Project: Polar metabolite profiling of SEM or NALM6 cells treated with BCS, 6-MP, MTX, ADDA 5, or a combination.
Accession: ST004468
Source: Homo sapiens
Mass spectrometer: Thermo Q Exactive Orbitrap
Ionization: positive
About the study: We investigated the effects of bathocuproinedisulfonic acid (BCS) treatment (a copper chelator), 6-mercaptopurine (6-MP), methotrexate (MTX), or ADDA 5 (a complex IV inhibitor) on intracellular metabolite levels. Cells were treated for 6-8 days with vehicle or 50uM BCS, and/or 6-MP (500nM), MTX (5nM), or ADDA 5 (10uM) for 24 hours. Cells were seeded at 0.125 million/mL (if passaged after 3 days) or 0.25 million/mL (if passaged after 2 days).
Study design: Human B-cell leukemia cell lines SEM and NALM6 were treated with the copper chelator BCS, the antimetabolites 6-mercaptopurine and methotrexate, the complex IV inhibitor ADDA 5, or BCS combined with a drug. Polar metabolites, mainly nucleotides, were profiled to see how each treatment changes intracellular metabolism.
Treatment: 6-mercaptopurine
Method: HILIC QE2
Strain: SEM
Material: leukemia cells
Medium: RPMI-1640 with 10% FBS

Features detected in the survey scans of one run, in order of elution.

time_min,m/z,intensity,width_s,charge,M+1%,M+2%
2.38,123.100,2.5e5,111,-,-,-
2.38,156.138,2.4e5,16,-,-,-
2.38,202.086,2.1e5,6,-,-,-
2.38,357.238,1.4e5,7,-,-,-
2.40,124.087,7.8e5,9,-,-,-
2.40,224.029,7.2e5,9,-,-,-
2.40,427.096,6.4e5,9,-,-,-
2.40,336.082,3.4e5,10,-,-,-
2.40,251.175,3.2e5,7,-,-,-
2.40,156.081,3.2e5,10,-,-,-
2.40,225.087,2.3e5,6,-,-,-
2.40,282.279,2.0e5,20,-,-,-
2.40,451.063,1.9e5,7,-,-,-
2.40,518.006,1.7e5,6,-,-,-
2.43,164.082,7.4e5,7,-,-,-
2.43,196.097,5.8e5,7,-,-,-
2.43,240.159,5.2e5,6,-,-,-
2.43,310.248,4.4e5,9,-,-,-
2.43,219.057,4.0e5,10,-,-,-
2.43,253.082,2.8e5,12,-,-,-
2.43,231.124,2.3e5,12,-,-,-
2.45,347.085,1.0e6,9,-,-,-
2.45,365.009,9.9e5,6,-,-,-
2.45,350.080,8.0e5,6,-,-,-
2.45,309.108,7.9e5,7,1,30,-
2.45,584.108,7.0e5,6,-,-,-
2.45,174.149,7.0e5,7,-,-,-
2.45,367.006,6.8e5,4,-,-,-
2.45,131.060,6.7e5,10,-,-,-
2.45,269.113,6.6e5,12,-,-,-
2.45,266.113,6.4e5,38,-,-,-
2.45,382.124,6.3e5,7,-,-,-
2.45,216.123,5.4e5,6,-,-,-
2.45,435.151,5.1e5,15,-,-,-
2.45,506.086,4.9e5,12,-,-,-
2.45,505.112,4.2e5,13,-,-,-
2.45,258.170,4.2e5,7,-,-,-
2.45,269.077,4.0e5,9,-,-,-
2.45,179.082,3.7e5,40,-,-,-
2.45,482.063,3.6e5,7,-,-,-
2.45,302.196,3.0e5,6,-,-,-
2.45,815.694,2.7e5,28,-,-,-
2.45,777.559,1.9e5,15,-,-,-
2.47,295.092,1.1e6,21,-,-,-
2.47,586.124,1.0e6,6,-,-,-
2.47,322.103,5.4e5,49,-,-,-
2.47,423.151,5.1e5,4,-,-,-
2.47,108.068,4.2e5,16,-,-,-
2.47,421.135,3.9e5,10,-,-,-
2.47,393.159,3.7e5,7,-,-,-
2.47,364.059,3.4e5,23,-,-,-
2.47,296.124,3.2e5,15,-,-,-
2.47,421.017,3.2e5,9,-,-,-
2.47,176.082,3.1e5,13,-,-,-
2.47,159.113,2.9e5,44,-,-,-
2.47,196.074,2.3e5,16,-,-,-
2.47,213.160,2.2e5,35,-,-,-
2.47,128.107,2.2e5,15,-,-,-
2.50,404.075,8.4e5,13,-,-,-
2.50,119.060,7.9e5,18,-,-,-
2.50,446.992,6.9e5,15,-,-,-
2.50,81.394,4.9e5,6,-,-,-
2.50,237.098,4.3e5,7,-,-,-
2.50,283.030,4.0e5,25,-,-,-
2.50,255.061,3.8e5,15,-,-,-
2.50,211.045,3.5e5,28,-,-,-
2.50,181.097,2.4e5,22,-,-,-
2.50,394.070,2.3e5,25,-,-,-
2.50,277.042,2.2e5,7,-,-,-
2.52,167.073,1.0e6,19,-,-,-
2.52,226.082,3.9e5,16,-,-,-
2.52,87.511,3.2e5,26,-,-,-
2.52,210.070,3.1e5,12,-,-,-
2.52,80.049,2.5e5,16,-,-,-
2.52,774.539,2.5e5,22,-,-,-
2.52,149.077,2.4e5,10,-,-,-
2.52,238.967,2.2e5,7,-,-,-
2.55,249.087,1.0e6,15,-,-,-
2.55,208.108,6.2e5,19,-,-,-
2.55,221.056,5.9e5,18,-,-,-
2.55,139.087,4.4e5,15,-,-,-
2.55,149.064,3.4e5,7,-,-,-
2.55,261.048,3.2e5,16,-,-,-
2.55,199.071,2.6e5,15,-,-,-
2.57,221.092,9.1e5,18,-,-,-
2.57,412.129,8.2e5,10,-,-,-
2.57,193.078,7.7e5,15,-,-,-
2.57,271.055,5.2e5,16,-,-,-
2.57,150.068,4.4e5,18,-,-,-
2.57,81.394,4.0e5,22,-,-,-
2.57,194.081,2.9e5,24,-,-,-
2.57,214.108,2.2e5,21,-,-,-
2.57,333.156,2.0e5,18,-,-,-
2.57,133.079,1.6e5,21,-,-,-
2.57,296.095,1.5e5,18,-,-,-
2.60,135.055,1.0e6,18,-,-,-
2.60,340.145,7.9e5,9,-,-,-
2.60,239.085,6.0e5,18,-,-,-
2.60,160.076,3.7e5,10,-,-,-
2.60,206.093,3.6e5,38,-,-,-
2.60,460.203,3.2e5,284,-,-,-
2.60,300.071,3.1e5,19,-,-,-
2.60,435.108,3.1e5,6,-,-,-
2.60,234.077,2.7e5,52,-,-,-
2.60,238.119,2.2e5,13,-,-,-
2.60,150.055,2.0e5,15,-,-,-
2.62,208.016,5.0e5,16,-,-,-
2.62,123.092,3.6e5,37,-,-,-
2.62,236.103,3.3e5,23,-,-,-
2.62,790.531,2.3e5,13,-,-,-
2.62,124.076,2.2e5,7,-,-,-
2.62,148.087,2.1e5,9,-,-,-
2.62,448.233,1.2e5,18,-,-,-
2.65,127.087,8.7e5,12,-,-,-
2.65,337.103,5.9e5,49,-,-,-
2.65,181.026,3.9e5,10,-,-,-
2.65,371.108,3.0e5,24,-,-,-
2.65,461.010,2.4e5,25,-,-,-
2.65,172.097,2.3e5,12,-,-,-
2.65,89.842,2.3e5,21,-,-,-
2.65,209.092,2.2e5,53,-,-,-
2.65,175.148,1.9e5,25,-,-,-
2.65,106.052,1.5e5,10,-,-,-
2.67,137.067,3.8e5,9,-,-,-
2.67,478.091,3.5e5,38,-,-,-
2.67,307.092,2.9e5,43,-,-,-
2.67,815.695,1.8e5,27,-,-,-
2.67,191.164,1.7e5,19,-,-,-
2.67,163.133,1.6e5,12,-,-,-
2.67,764.600,1.6e5,21,-,-,-
2.69,289.129,2.6e5,24,-,-,-
2.69,421.335,2.2e5,114,-,-,-
2.69,245.194,1.9e5,19,-,-,-
2.69,356.037,1.8e5,16,-,-,-
2.72,89.060,6.5e5,16,-,-,-
2.72,285.094,3.8e5,239,-,-,-
2.72,227.103,3.8e5,57,-,-,-
2.72,198.095,3.7e5,27,-,-,-
2.72,138.091,3.6e5,25,-,-,-
2.72,432.039,2.4e5,32,-,-,-
2.74,373.064,4.6e5,29,-,-,-
2.74,90.066,3.1e5,24,-,-,-
2.74,208.170,2.2e5,66,-,-,-
2.74,100.076,1.9e5,19,-,-,-
2.77,110.024,4.4e5,15,-,-,-
2.77,199.108,2.3e5,30,-,-,-
2.77,136.039,2.0e5,25,-,-,-
2.77,265.082,1.7e5,53,-,-,-
2.77,78.174,1.6e5,15,-,-,-
2.77,161.096,1.5e5,92,-,-,-
2.79,168.123,7.0e5,16,-,-,-
2.79,352.085,6.1e5,29,-,-,-
2.79,130.086,4.6e5,22,-,-,-
2.79,226.071,2.3e5,49,-,-,-
2.79,264.108,2.1e5,13,-,-,-
2.79,821.623,1.8e5,7,-,-,-
2.82,225.087,1.0e6,27,-,-,-
2.82,278.113,7.0e5,38,-,-,-
2.82,298.097,5.9e5,16,-,-,-
2.82,287.123,2.8e5,35,-,-,-
2.82,189.113,2.8e5,18,-,-,-
2.82,357.129,2.4e5,24,-,-,-
2.82,123.080,1.8e5,19,-,-,-
2.82,502.243,1.7e5,64,-,-,-
2.84,206.066,3.6e5,15,-,-,-
2.84,285.071,1.7e5,37,-,-,-
2.84,228.048,1.5e5,16,-,-,-
2.87,431.036,8.8e5,38,-,-,-
2.87,524.097,6.7e5,38,1,35,-
2.87,425.074,3.3e5,24,-,-,-
2.87,125.067,2.8e5,18,-,-,-
2.87,171.076,2.5e5,19,-,-,-
2.87,306.263,1.9e5,148,-,-,-
2.87,321.069,1.9e5,13,-,-,-
2.89,299.087,7.7e5,19,-,-,-
2.89,265.070,2.9e5,13,-,-,-
2.89,147.080,1.4e5,18,-,-,-
2.89,226.090,1.3e5,15,-,-,-
2.92,281.077,3.0e5,16,-,-,-
2.92,208.154,1.6e5,10,-,-,-
2.94,96.044,2.8e5,24,-,-,-
2.94,154.098,1.7e5,16,-,-,-
2.94,823.638,1.4e5,16,-,-,-
2.94,200.092,1.3e5,9,-,-,-
2.94,681.483,1.1e5,12,-,-,-
2.97,260.064,1.7e5,31,-,-,-
2.97,148.087,1.4e5,21,-,-,-
2.97,279.117,1.4e5,18,-,-,-
2.97,252.098,1.2e5,10,-,-,-
2.99,278.074,5.8e5,21,-,-,-
2.99,180.066,2.8e5,21,-,-,-
2.99,74.060,2.8e5,16,-,-,-
2.99,182.093,2.4e5,27,-,-,-
2.99,191.045,1.8e5,15,-,-,-
2.99,155.088,1.5e5,12,-,-,-
3.01,233.092,5.3e5,35,-,-,-
3.01,332.331,4.5e5,34,-,-,-
3.01,355.005,3.7e5,27,-,-,-
3.01,89.071,2.9e5,16,-,-,-
3.01,118.050,2.7e5,13,-,-,-
